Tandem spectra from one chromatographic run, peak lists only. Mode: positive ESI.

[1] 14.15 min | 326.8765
90.976 100
135.003 8
148.977 10
158.965 46
175.958 8
184.980 7
199.095 9
256.890 9
256.965 10
260.949 14
262.899 9
263.891 9
267.069 9
283.151 7
284.912 18
285.798 13
287.258 8
302.903 8

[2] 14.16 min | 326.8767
90.976 89
135.006 21
140.905 14
158.966 100
179.114 18
186.020 15
189.051 14
206.894 11
246.996 13
251.910 11
261.899 31
270.242 12
279.862 20
283.154 11
283.901 12
284.912 29
325.148 11
325.275 26

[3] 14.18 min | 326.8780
90.977 100
135.002 20
140.874 8
158.965 82
176.060 9
216.935 13
222.055 9
243.887 13
244.890 9
258.900 15
261.903 9
263.886 8
264.887 10
275.113 9
281.903 14
284.915 27
325.101 11
325.326 9

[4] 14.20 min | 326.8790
90.977 100
100.918 12
132.976 11
134.995 12
158.964 72
193.080 10
243.056 10
243.885 10
261.054 15
261.903 23
263.887 18
275.200 12
280.895 13
281.898 18
284.914 24
286.854 14
324.324 11
325.273 10

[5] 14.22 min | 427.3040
90.978 9
91.981 4
158.967 5
164.001 4
185.884 5
190.970 6
193.043 4
222.972 4
226.947 7
267.148 4
302.962 4
310.997 5
314.868 4
341.893 4
358.960 4
396.942 4
425.292 4
427.306 100

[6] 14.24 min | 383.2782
80.934 5
80.949 21
101.071 8
147.054 7
155.018 6
189.001 6
216.920 7
244.961 6
245.110 6
266.990 6
295.185 6
307.148 6
338.339 6
340.967 7
341.196 16
365.218 7
381.183 10
383.276 100

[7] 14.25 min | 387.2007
80.950 15
82.945 15
109.104 9
115.969 11
148.941 11
190.900 12
216.925 46
220.862 8
255.813 8
262.918 8
270.985 12
290.873 15
319.000 9
366.967 8
385.254 100
385.300 17
385.415 10
387.200 98

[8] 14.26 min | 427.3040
80.947 7
90.977 11
107.971 6
108.987 8
133.004 7
134.022 6
148.964 6
176.065 6
183.140 9
184.983 6
190.899 7
222.989 5
226.953 18
303.181 6
359.027 7
368.974 6
425.291 7
427.303 100

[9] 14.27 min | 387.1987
80.948 21
82.946 9
170.963 5
184.886 7
203.131 7
216.894 4
216.925 16
224.127 4
265.073 5
283.155 9
299.129 5
316.974 5
317.078 4
320.947 5
341.197 5
385.258 39
385.294 16
387.203 100

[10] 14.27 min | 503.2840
184.888 5
185.211 6
209.033 4
212.979 4
216.925 7
226.952 9
242.844 4
270.976 5
284.819 5
298.976 5
357.182 5
365.186 4
419.937 4
457.279 19
458.971 5
501.009 6
501.337 10
503.284 100

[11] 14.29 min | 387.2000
82.945 13
90.977 18
142.907 7
167.923 8
216.904 8
216.926 23
218.923 11
218.942 8
232.982 10
260.998 12
339.255 8
339.342 13
341.196 16
370.710 12
383.275 8
385.254 36
385.297 11
387.197 100

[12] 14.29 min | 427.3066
80.949 8
158.962 11
162.994 5
184.893 7
190.902 12
216.921 9
226.951 19
230.916 6
258.867 8
258.942 6
258.979 6
285.915 8
288.946 8
293.334 7
359.205 6
425.203 8
425.355 7
427.307 100

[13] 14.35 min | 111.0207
88.004 22
88.040 27
89.003 13
97.010 100
98.007 30
106.017 85
109.022 61
111.018 48

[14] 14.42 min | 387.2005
82.945 4
98.949 7
135.004 6
216.925 25
218.850 6
219.057 4
268.957 6
296.198 5
301.038 5
318.903 5
325.938 7
341.192 14
341.224 4
342.779 6
363.804 6
385.218 9
385.255 37
387.201 100

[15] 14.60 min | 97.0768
97.050 7
97.076 100

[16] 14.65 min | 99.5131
74.914 5
74.939 5
83.993 4
87.984 4
88.006 35
89.001 9
94.944 4
97.010 100
97.110 2
98.007 8

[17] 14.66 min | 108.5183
74.936 4
77.999 6
79.925 5
87.004 64
88.003 8
90.945 6
95.015 10
96.011 34
97.010 22
97.949 10
98.014 100
98.068 4
98.137 5
100.018 11
106.013 17

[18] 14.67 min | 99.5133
74.936 4
79.001 10
87.005 9
88.005 29
89.003 5
93.000 3
94.001 3
96.012 7
97.010 100
97.118 6
98.009 18

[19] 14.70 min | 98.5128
76.922 6
87.005 100
88.006 29
88.026 8
89.003 24
90.946 9
94.944 5
95.007 6
96.009 42
97.011 68

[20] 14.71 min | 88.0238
78.000 100
81.940 59
86.009 81

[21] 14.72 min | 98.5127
78.001 11
79.082 4
87.005 100
88.005 9
88.956 4
89.005 7
90.950 6
94.010 4
95.011 9
96.010 70
96.047 4
96.991 5
97.012 47

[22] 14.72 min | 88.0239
85.007 31
86.006 100

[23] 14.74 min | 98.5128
79.002 5
87.006 59
88.005 3
88.023 7
89.009 4
90.947 3
95.012 6
95.980 2
96.010 100
97.011 12

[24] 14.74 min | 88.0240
78.001 53
85.989 53
86.007 100

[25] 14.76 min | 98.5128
78.000 6
84.005 5
86.008 3
87.005 88
87.987 6
90.947 3
94.983 4
95.013 7
95.031 5
95.874 3
96.010 100
97.010 23

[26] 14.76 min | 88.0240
77.775 13
78.011 21
86.008 100
86.508 25

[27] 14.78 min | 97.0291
79.021 13
86.010 8
87.003 100
95.012 10

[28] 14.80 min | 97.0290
77.998 11
87.004 100
87.114 4
90.950 7
95.013 15

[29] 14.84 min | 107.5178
84.015 23
85.006 20
85.992 33
86.008 100
87.004 44
89.938 17
95.009 20
99.018 20

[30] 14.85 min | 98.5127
78.002 4
86.007 10
87.005 100
88.005 4
90.946 9
95.968 3
96.010 94
97.012 5

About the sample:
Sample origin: Mus musculus
MS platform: Bruker impact HD (Q-TOF)
Material: serum
Time: embryonic day 17.5
Title: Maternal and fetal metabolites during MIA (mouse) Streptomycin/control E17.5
